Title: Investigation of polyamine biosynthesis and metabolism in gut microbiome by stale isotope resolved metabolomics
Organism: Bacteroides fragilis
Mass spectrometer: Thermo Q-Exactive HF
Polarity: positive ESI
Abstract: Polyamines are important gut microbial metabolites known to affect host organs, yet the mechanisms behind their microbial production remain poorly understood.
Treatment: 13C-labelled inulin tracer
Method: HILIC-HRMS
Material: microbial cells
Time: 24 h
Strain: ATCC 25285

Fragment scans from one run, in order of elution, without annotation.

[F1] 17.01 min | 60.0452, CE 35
59.0349 (0.006)  59.0612 (1.000)  60.0452 (0.113)  60.0565 (0.134)  60.0646 (0.038)
60.0816 (0.021)

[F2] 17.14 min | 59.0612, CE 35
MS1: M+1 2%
59.0612 (1.000)

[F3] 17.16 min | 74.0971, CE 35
53.0505 (0.010)  57.0825 (0.012)  57.1152 (0.010)  57.1170 (0.010)  57.1330 (0.012)
59.2989 (0.014)  61.5658 (0.011)  74.0972 (1.000)

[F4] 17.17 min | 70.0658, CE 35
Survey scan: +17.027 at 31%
51.7464 (0.012)  61.3179 (0.014)  61.3209 (0.015)  61.4955 (0.013)  63.7924 (0.010)
63.8739 (0.014)  66.4292 (0.013)  66.4335 (0.015)  66.4456 (0.016)  67.9595 (0.014)
68.0502 (0.020)  70.0659 (1.000)

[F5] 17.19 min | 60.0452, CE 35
59.0363 (0.005)  59.0612 (1.000)  60.0452 (0.113)  60.0565 (0.099)  60.0582 (0.018)
60.0646 (0.039)  60.0816 (0.019)

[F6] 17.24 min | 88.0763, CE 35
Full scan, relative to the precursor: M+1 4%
70.0659 (0.040)  72.0451 (0.017)  88.0763 (1.000)

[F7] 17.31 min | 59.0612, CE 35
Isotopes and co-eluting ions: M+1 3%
59.0612 (1.000)

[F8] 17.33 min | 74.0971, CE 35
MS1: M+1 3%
51.1025 (0.012)  54.9134 (0.013)  54.9603 (0.015)  56.0503 (0.012)  57.0050 (0.014)
57.0304 (0.012)  57.0410 (0.012)  57.0938 (0.014)  59.2841 (0.012)  61.6140 (0.012)
61.6182 (0.013)  61.6593 (0.012)  66.7452 (0.014)  74.0972 (1.000)

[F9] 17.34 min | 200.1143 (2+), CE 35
53.1956 (0.047)  53.2331 (0.043)  61.3648 (0.040)  64.4260 (0.041)  74.0972 (0.134)
75.4336 (0.041)  131.9030 (0.040)  141.0660 (0.626)  158.0925 (0.072)  183.0878 (0.411)
200.1143 (1.000)  263.1845 (0.042)  278.4368 (0.041)  304.8676 (0.052)

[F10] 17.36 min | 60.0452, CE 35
59.0612 (1.000)  60.0452 (0.113)  60.0565 (0.086)  60.0646 (0.038)  60.0816 (0.015)

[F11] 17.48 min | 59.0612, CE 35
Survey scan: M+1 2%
59.0612 (1.000)  59.0877 (0.005)

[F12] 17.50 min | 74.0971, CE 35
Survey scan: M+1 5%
50.7550 (0.012)  54.8021 (0.012)  54.8874 (0.011)  54.8956 (0.010)  56.0502 (0.025)
56.9458 (0.011)  56.9570 (0.013)  56.9785 (0.015)  59.1705 (0.011)  59.1853 (0.013)
61.5137 (0.011)  61.5314 (0.012)  61.5377 (0.013)  74.0972 (1.000)

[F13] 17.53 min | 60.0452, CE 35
59.0612 (1.000)  60.0452 (0.131)  60.0565 (0.086)  60.0646 (0.028)  60.0816 (0.017)

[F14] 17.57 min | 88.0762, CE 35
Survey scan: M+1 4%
70.0659 (0.055)  88.0763 (1.000)

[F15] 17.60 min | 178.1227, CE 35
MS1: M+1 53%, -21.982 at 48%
54.8938 (0.377)  57.0709 (0.425)  89.0604 (0.883)  107.0708 (0.650)  118.8759 (0.385)
122.0861 (0.382)  140.0757 (0.356)  149.0234 (0.572)  152.1803 (0.404)  160.8378 (0.507)
163.0391 (1.000)  163.1328 (0.473)  170.0850 (0.405)

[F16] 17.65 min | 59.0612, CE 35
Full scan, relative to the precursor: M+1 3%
58.0659 (0.005)  59.0354 (0.005)  59.0612 (1.000)

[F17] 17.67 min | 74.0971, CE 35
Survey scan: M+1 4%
52.8573 (0.013)  53.2994 (0.010)  54.8185 (0.011)  56.0503 (0.030)  56.8479 (0.011)
56.8772 (0.011)  56.9080 (0.012)  59.1353 (0.011)  61.4787 (0.015)  61.4958 (0.011)
66.6213 (0.011)  69.3268 (0.010)  74.0972 (1.000)

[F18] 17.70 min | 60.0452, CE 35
59.0612 (1.000)  59.0871 (0.006)  60.0452 (0.118)  60.0565 (0.066)  60.0646 (0.039)
60.0816 (0.019)

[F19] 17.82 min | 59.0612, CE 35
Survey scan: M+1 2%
59.0300 (0.005)  59.0612 (1.000)  59.0866 (0.007)

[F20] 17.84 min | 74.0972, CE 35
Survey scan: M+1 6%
56.0503 (0.022)  56.8031 (0.014)  56.8562 (0.010)  56.8749 (0.010)  59.1421 (0.013)
59.9863 (0.010)  63.9695 (0.010)  65.7127 (0.011)  69.3592 (0.012)  69.8811 (0.009)
72.4276 (0.011)  74.0972 (1.000)

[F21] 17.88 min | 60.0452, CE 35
59.0612 (1.000)  60.0452 (0.118)  60.0564 (0.078)  60.0645 (0.035)  60.0816 (0.019)

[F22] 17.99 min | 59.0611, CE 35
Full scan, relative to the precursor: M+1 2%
59.0298 (0.006)  59.0349 (0.006)  59.0612 (1.000)  59.0867 (0.007)

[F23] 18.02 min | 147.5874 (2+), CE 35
60.0565 (0.121)  70.0658 (0.182)  73.0642 (0.240)  82.0532 (1.000)  84.0814 (0.719)
101.0952 (0.166)  104.0662 (0.170)  110.0717 (0.419)  111.0794 (0.251)  118.0634 (0.580)
130.0866 (0.261)  133.5902 (0.246)  147.5874 (0.647)  235.1194 (0.268)

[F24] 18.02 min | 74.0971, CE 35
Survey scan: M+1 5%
52.9660 (0.009)  56.0504 (0.026)  58.0795 (0.010)  60.9249 (0.009)  66.0429 (0.009)
68.7924 (0.011)  68.8949 (0.010)  74.0972 (1.000)

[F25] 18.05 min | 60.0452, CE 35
59.0350 (0.009)  59.0612 (1.000)  59.0867 (0.007)  60.0452 (0.118)  60.0565 (0.072)
60.0645 (0.031)  60.0816 (0.015)

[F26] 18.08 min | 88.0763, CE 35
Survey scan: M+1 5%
70.0659 (0.050)  72.0451 (0.013)  82.9789 (0.006)  88.0763 (1.000)

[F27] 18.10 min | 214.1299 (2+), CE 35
63.7207 (0.038)  66.3282 (0.038)  66.3492 (0.039)  69.1211 (0.038)  90.0919 (0.161)
123.0113 (0.069)  125.0070 (0.097)  127.0866 (0.070)  154.0974 (0.070)  155.0816 (0.922)
168.0689 (0.076)  185.0977 (0.055)  197.1033 (0.148)  214.1300 (1.000)

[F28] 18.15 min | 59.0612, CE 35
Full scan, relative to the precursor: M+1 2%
59.0297 (0.005)  59.0351 (0.005)  59.0612 (1.000)

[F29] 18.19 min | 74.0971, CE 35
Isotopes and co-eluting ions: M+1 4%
56.0503 (0.019)  66.6455 (0.013)  67.2302 (0.010)  74.0972 (1.000)

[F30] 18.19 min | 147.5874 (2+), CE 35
60.0564 (0.145)  70.0659 (0.231)  73.0641 (0.173)  82.0532 (1.000)  84.0814 (0.817)
104.0661 (0.184)  110.0718 (0.470)  111.0796 (0.160)  112.0872 (0.174)  118.0634 (0.458)
130.0863 (0.328)  133.5900 (0.238)  147.5874 (0.888)  235.1195 (0.398)
